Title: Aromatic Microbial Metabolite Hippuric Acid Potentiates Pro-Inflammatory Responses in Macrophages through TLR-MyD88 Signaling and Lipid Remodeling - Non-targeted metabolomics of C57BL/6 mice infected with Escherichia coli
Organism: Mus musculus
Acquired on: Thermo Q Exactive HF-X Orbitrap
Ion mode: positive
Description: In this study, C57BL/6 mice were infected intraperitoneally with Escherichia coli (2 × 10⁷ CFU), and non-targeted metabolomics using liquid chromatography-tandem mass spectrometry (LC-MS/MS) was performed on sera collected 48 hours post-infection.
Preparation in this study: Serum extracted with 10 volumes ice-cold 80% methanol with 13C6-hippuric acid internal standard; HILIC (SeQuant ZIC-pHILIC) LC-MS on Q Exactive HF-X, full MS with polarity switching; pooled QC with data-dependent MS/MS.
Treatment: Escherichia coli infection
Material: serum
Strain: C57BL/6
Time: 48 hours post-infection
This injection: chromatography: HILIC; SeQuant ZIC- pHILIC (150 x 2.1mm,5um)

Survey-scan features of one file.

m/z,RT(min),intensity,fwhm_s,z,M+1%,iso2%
327.2324,1.30,7.8e7,7,1,24,2
305.2479,1.30,1.1e7,6,1,22,-
329.2480,1.30,1.0e7,7,1,21,-
293.1915,1.30,1.0e7,8,2,34,-
285.2219,1.30,8.9e6,6,1,18,-
362.2696,1.30,7.2e6,7,1,22,-
91.0545,1.30,6.2e6,8,-,-,-
301.2169,1.32,3.3e7,6,1,20,3
279.2325,1.32,1.3e7,7,1,17,-
416.2287,1.32,6.2e6,8,1,22,-
714.4702,1.37,3.0e8,7,1,45,11
473.1929,1.37,4.3e7,6,1,23,3
307.1294,1.37,1.8e7,8,1,14,-
730.4652,1.37,1.4e7,6,1,40,9
79.3841,1.37,8.5e6,7,-,-,-
529.2557,1.37,8.1e6,7,1,29,4
259.1699,1.39,1.3e7,19,1,16,-
441.7889,1.39,1.1e7,7,2,50,-
294.8618,1.39,6.4e6,7,3,47,-
300.1995,1.41,3.4e7,8,2,34,-
384.7729,1.41,7.8e6,7,2,58,-
376.2602,1.43,1.3e7,17,1,21,-
149.0238,1.43,1.3e7,58,-,-,-
454.2921,1.45,2.9e7,18,1,24,4
325.1401,1.45,2.5e7,18,1,14,-
159.0769,1.45,2.1e7,21,1,6,-
381.2028,1.45,1.1e7,17,1,19,-
393.2868,1.45,9.3e6,17,1,21,-
243.1836,1.49,3.3e7,6,2,30,-
316.2125,1.54,3.9e7,21,-,-,-
212.0957,1.56,2.0e7,8,-,-,-
243.1836,1.63,3.2e7,9,-,-,-
212.0957,1.63,2.4e7,4,-,-,-
123.0808,1.63,8.1e6,25,-,-,-
317.2159,1.71,6.3e6,21,1,7,-
358.3686,1.73,4.0e7,20,1,23,-
502.2938,1.78,1.0e7,17,1,28,5
526.2939,1.78,8.9e6,20,1,30,-
426.3585,1.80,9.6e6,16,1,32,-
57.8146,1.80,7.2e6,10,-,-,-
568.3409,1.82,7.7e7,15,1,35,6
302.1968,1.82,3.3e7,13,1,16,-
524.3721,1.84,1.7e8,15,1,30,5
522.3566,1.84,8.3e7,13,1,30,-
544.3409,1.84,5.8e7,15,1,32,4
400.3429,1.84,1.2e7,13,1,25,-
546.3568,1.84,1.1e7,16,1,36,7
478.2939,1.84,8.7e6,17,1,26,-
520.3410,1.86,2.8e8,12,1,28,3
542.3251,1.86,1.1e7,12,1,33,-
55.1484,1.86,8.2e6,9,-,-,-
518.3252,1.86,6.5e6,12,1,33,26
510.3567,1.86,6.2e6,12,1,29,-
496.3407,1.88,4.0e8,11,1,27,4
494.3253,1.90,1.4e7,10,1,28,19
55.1480,1.90,1.0e7,10,-,-,-
57.8147,1.90,7.1e6,11,-,-,-
174.1130,1.91,1.1e7,7,1,7,-
192.1600,1.91,6.8e6,3,1,19,-
372.3115,1.91,6.2e6,9,1,22,-
535.0362,1.93,1.2e7,8,1,24,13
195.1233,1.95,2.0e7,7,1,9,-
194.0819,1.95,1.9e7,3,1,7,-
192.1600,1.95,1.5e7,3,1,9,-
181.0266,1.97,4.9e7,6,1,4,-
151.0970,1.97,2.9e7,4,1,5,-
198.0532,1.97,2.5e7,4,1,5,-
168.1236,1.97,2.1e7,4,1,5,-
104.0709,1.97,1.8e7,3,-,-,-
171.1133,1.97,1.6e7,3,-,-,-
194.0842,1.97,1.5e7,7,1,9,-
186.0862,1.97,1.5e7,3,-,-,-
111.0540,1.97,8.9e6,4,-,-,-
190.1080,2.01,1.7e7,9,1,8,-
212.0957,2.03,1.5e8,7,1,8,4
194.0851,2.03,2.2e7,13,1,8,5
104.0709,2.05,3.4e7,12,1,4,-
141.1139,2.05,1.1e7,16,1,6,-
198.0532,2.14,9.6e6,36,-,-,-
181.0265,2.38,1.4e7,7,-,-,-
221.1704,2.40,8.2e6,8,-,-,-
181.0265,2.57,1.6e7,9,-,-,-
202.1807,2.57,9.0e6,8,-,-,-
149.0238,2.57,8.4e6,17,-,-,-
221.1704,2.59,1.6e7,22,1,4,-
168.1235,2.62,9.7e6,12,1,7,-
272.1862,2.62,8.7e6,21,1,15,-
153.0663,2.62,8.1e6,18,-,-,-
181.0265,2.64,1.7e7,11,-,-,-
246.2070,2.64,7.1e6,29,1,13,-
123.0556,2.68,1.5e7,10,-,-,-
194.0819,2.72,7.9e6,13,1,11,-
151.0969,2.76,1.4e7,26,-,-,-
168.1235,2.76,1.1e7,10,-,-,-
195.1233,2.76,1.0e7,53,1,8,-
198.0532,2.76,6.5e6,6,-,-,-
496.3407,2.77,1.1e8,28,1,26,4
521.3444,2.77,1.9e7,30,1,13,-
239.1396,2.77,8.6e6,56,1,14,-
153.0663,2.79,2.2e7,9,-,-,-
